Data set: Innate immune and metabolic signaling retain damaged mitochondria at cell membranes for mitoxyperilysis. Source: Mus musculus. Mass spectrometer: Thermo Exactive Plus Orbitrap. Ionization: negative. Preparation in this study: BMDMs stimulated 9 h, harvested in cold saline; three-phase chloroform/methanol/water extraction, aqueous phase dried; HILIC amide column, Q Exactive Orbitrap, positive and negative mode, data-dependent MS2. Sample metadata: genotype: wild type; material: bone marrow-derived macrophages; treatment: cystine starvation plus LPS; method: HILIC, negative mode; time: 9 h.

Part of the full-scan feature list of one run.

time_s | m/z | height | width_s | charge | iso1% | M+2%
2526 | 162.0673 | 3.8e4 | 17 | - | - | -
2526 | 152.0353 | 3.6e4 | 30 | - | - | -
2526 | 133.0407 | 3.5e4 | 12 | - | - | -
2526 | 135.0562 | 3.3e4 | 12 | - | - | -
2526 | 121.0519 | 3.2e4 | 10 | - | - | -
2526 | 107.0363 | 3.2e4 | 17 | - | - | -
2526 | 131.0363 | 3.2e4 | 10 | - | - | -
2526 | 160.0516 | 3.0e4 | 12 | - | - | -
2526 | 147.0200 | 2.9e4 | 65 | - | - | -
2529 | 232.7637 | 4.5e5 | 35 | - | - | -
2529 | 281.2483 | 3.7e5 | 12 | 1 | 17 | -
2529 | 230.7661 | 3.1e5 | 37 | - | - | -
2529 | 234.7613 | 2.9e5 | 25 | - | - | -
2529 | 269.2483 | 2.5e5 | 12 | 1 | 16 | -
2529 | 138.9651 | 1.4e5 | 124 | - | - | -
2529 | 341.2696 | 9.3e4 | 12 | - | - | -
2529 | 351.2208 | 9.2e4 | 12 | - | - | -
2529 | 236.7587 | 8.8e4 | 25 | - | - | -
2529 | 167.9833 | 6.4e4 | 74 | - | - | -
2529 | 158.9106 | 6.3e4 | 55 | - | - | -
2529 | 297.2796 | 6.2e4 | 17 | - | - | -
2529 | 139.8969 | 6.1e4 | 17 | - | - | -
2529 | 216.9233 | 5.9e4 | 57 | - | - | -
2529 | 252.8738 | 5.6e4 | 32 | - | - | -
2529 | 163.9414 | 4.5e4 | 25 | - | - | -
2529 | 165.0409 | 4.3e4 | 10 | - | - | -
2529 | 228.8295 | 3.8e4 | 22 | - | - | -
2529 | 92.9764 | 3.4e4 | 22 | - | - | -
2529 | 303.2326 | 2.9e4 | 10 | - | - | -
2531 | 180.9568 | 6.8e5 | 122 | 1 | 4 | 39
2531 | 138.8601 | 3.1e5 | 107 | - | - | -
2531 | 271.8872 | 2.3e5 | 40 | - | - | -
2531 | 352.2128 | 2.1e5 | 10 | 1 | 21 | -
2531 | 235.1213 | 1.4e5 | 10 | - | - | -
2531 | 334.7774 | 1.4e5 | 45 | - | - | -
2531 | 196.9842 | 1.1e5 | 10 | - | - | -
2531 | 208.0979 | 8.3e4 | 10 | - | - | -
2531 | 251.8381 | 6.3e4 | 64 | - | - | -
2531 | 273.8855 | 5.0e4 | 35 | - | - | -
2531 | 208.9209 | 5.0e4 | 211 | - | - | -
2531 | 141.0921 | 4.2e4 | 170 | - | - | -
2531 | 295.2641 | 3.7e4 | 15 | - | - | -
2534 | 172.9579 | 6.1e5 | 578 | - | - | -
2534 | 233.1545 | 3.3e5 | 12 | 1 | 17 | -
2534 | 274.1809 | 2.6e5 | 12 | - | - | -
2534 | 269.8891 | 2.5e5 | 37 | - | - | -
2534 | 428.8734 | 5.4e4 | 10 | - | - | -
2534 | 290.1758 | 5.4e4 | 10 | - | - | -
2534 | 207.1388 | 4.4e4 | 12 | - | - | -
2534 | 211.1338 | 4.0e4 | 35 | - | - | -
2534 | 158.9093 | 3.9e4 | 42 | - | - | -
2534 | 131.0713 | 3.2e4 | 1287 | - | - | -
2534 | 426.8766 | 3.0e4 | 10 | - | - | -
2536 | 196.9943 | 2.3e5 | 67 | - | - | -
2536 | 336.7755 | 2.1e5 | 54 | - | - | -
2536 | 215.0514 | 1.8e5 | 10 | 1 | 13 | -
2536 | 233.0274 | 1.2e5 | 12 | - | - | -
2536 | 316.7263 | 1.1e5 | 64 | - | - | -
2536 | 206.1549 | 8.7e4 | 10 | - | - | -
2536 | 203.8532 | 8.1e4 | 55 | - | - | -
2536 | 173.9574 | 4.9e4 | 95 | - | - | -
2536 | 162.8934 | 3.4e4 | 79 | - | - | -
2536 | 222.9679 | 3.3e4 | 84 | - | - | -
2538 | 314.7286 | 3.4e5 | 59 | - | - | -
2538 | 482.2540 | 1.5e5 | 30 | 2 | 47 | -
2538 | 229.7907 | 5.3e4 | 94 | - | - | -
2538 | 144.0454 | 4.5e4 | 17 | - | - | -
2538 | 168.9806 | 4.0e4 | 72 | - | - | -
2538 | 169.0658 | 3.5e4 | 10 | - | - | -
2538 | 340.7711 | 3.4e4 | 40 | - | - | -
2538 | 92.9769 | 3.3e4 | 32 | - | - | -
2538 | 470.2542 | 3.2e4 | 25 | - | - | -
2538 | 205.8506 | 3.0e4 | 40 | - | - | -
2541 | 227.7934 | 6.1e5 | 74 | - | - | -
2541 | 338.7735 | 1.0e5 | 50 | - | - | -
2541 | 307.0772 | 8.0e4 | 17 | 1 | 27 | -
2541 | 150.0018 | 3.1e4 | 17 | - | - | -
2543 | 391.2884 | 6.2e5 | 20 | 1 | 17 | 3
2543 | 312.7309 | 5.2e5 | 52 | - | - | -
2543 | 249.8404 | 5.0e5 | 52 | - | - | -
2543 | 310.7330 | 2.9e5 | 54 | - | - | -
2543 | 201.8551 | 9.8e4 | 64 | - | - | -
2543 | 289.0867 | 6.7e4 | 22 | - | - | -
2543 | 258.0517 | 3.5e4 | 10 | - | - | -
2543 | 246.8480 | 3.2e4 | 67 | - | - | -
2543 | 367.2439 | 3.1e4 | 20 | - | - | -
2543 | 481.2461 | 3.1e4 | 20 | - | - | -
2546 | 232.9244 | 6.7e4 | 79 | - | - | -
2546 | 401.6635 | 3.8e4 | 50 | - | - | -
2546 | 224.8016 | 3.1e4 | 40 | - | - | -
2548 | 208.9345 | 9.0e4 | 60 | - | - | -
2548 | 403.6614 | 3.8e4 | 37 | - | - | -
2551 | 240.8752 | 4.5e4 | 64 | - | - | -
2553 | 303.7651 | 3.4e4 | 62 | - | - | -
2556 | 256.9607 | 4.3e4 | 112 | - | - | -
2558 | 220.9708 | 8.3e4 | 64 | - | - | -
2558 | 441.2626 | 4.8e4 | 25 | - | - | -
2561 | 465.3070 | 3.8e5 | 25 | 1 | 23 | 5
2561 | 788.5481 | 9.9e4 | 85 | 1 | 44 | 13
2561 | 163.8395 | 6.1e4 | 55 | - | - | -
2561 | 483.2630 | 3.2e4 | 17 | - | - | -
2563 | 94.9805 | 7.2e5 | 144 | - | - | -
2563 | 76.9697 | 9.9e4 | 129 | - | - | -
2563 | 760.5171 | 3.3e4 | 107 | - | - | -
2566 | 158.8467 | 1.9e5 | 62 | - | - | -
2566 | 161.8425 | 7.4e4 | 65 | - | - | -
2571 | 813.9809 | 8.1e4 | 50 | 2 | 93 | -
2573 | 843.9934 | 9.0e4 | 37 | 2 | 81 | -
2573 | 236.1765 | 5.1e4 | 12 | - | - | -
2573 | 164.8392 | 4.2e4 | 35 | - | - | -
2588 | 142.0202 | 6.1e4 | 134 | - | - | -
2591 | 193.1709 | 3.3e4 | 15 | - | - | -
2596 | 141.8681 | 5.0e5 | 102 | - | - | -
2598 | 189.8581 | 7.0e5 | 102 | 1 | 2 | 11
2601 | 73.0291 | 7.8e5 | 982 | - | - | -
2601 | 710.3164 | 4.5e4 | 42 | 1 | 37 | -
2601 | 145.8622 | 3.3e4 | 92 | - | - | -
2603 | 143.8652 | 2.9e5 | 92 | - | - | -
2608 | 189.8611 | 4.6e4 | 62 | - | - | -
2608 | 216.8769 | 3.4e4 | 75 | - | - | -
2611 | 185.8656 | 5.0e4 | 97 | - | - | -
2613 | 214.8799 | 1.2e5 | 77 | - | - | -
2613 | 738.3475 | 6.4e4 | 47 | 1 | 37 | -
2613 | 158.9109 | 3.0e4 | 57 | - | - | -
2616 | 261.8919 | 3.8e4 | 87 | - | - | -
2623 | 255.8218 | 2.2e5 | 93 | - | - | -
2623 | 259.8157 | 6.7e4 | 93 | - | - | -
2623 | 216.8802 | 5.8e4 | 80 | - | - | -
2628 | 766.3806 | 8.1e4 | 53 | 1 | 33 | -
2628 | 168.8870 | 3.3e4 | 85 | - | - | -
2633 | 257.8189 | 2.1e5 | 93 | - | - | -
2636 | 219.8452 | 3.1e4 | 90 | - | - | -
2663 | 82.9539 | 5.1e5 | 97 | - | - | -
2663 | 84.9510 | 1.7e5 | 38 | - | - | -
2668 | 61.0176 | 6.4e5 | 13 | - | - | -
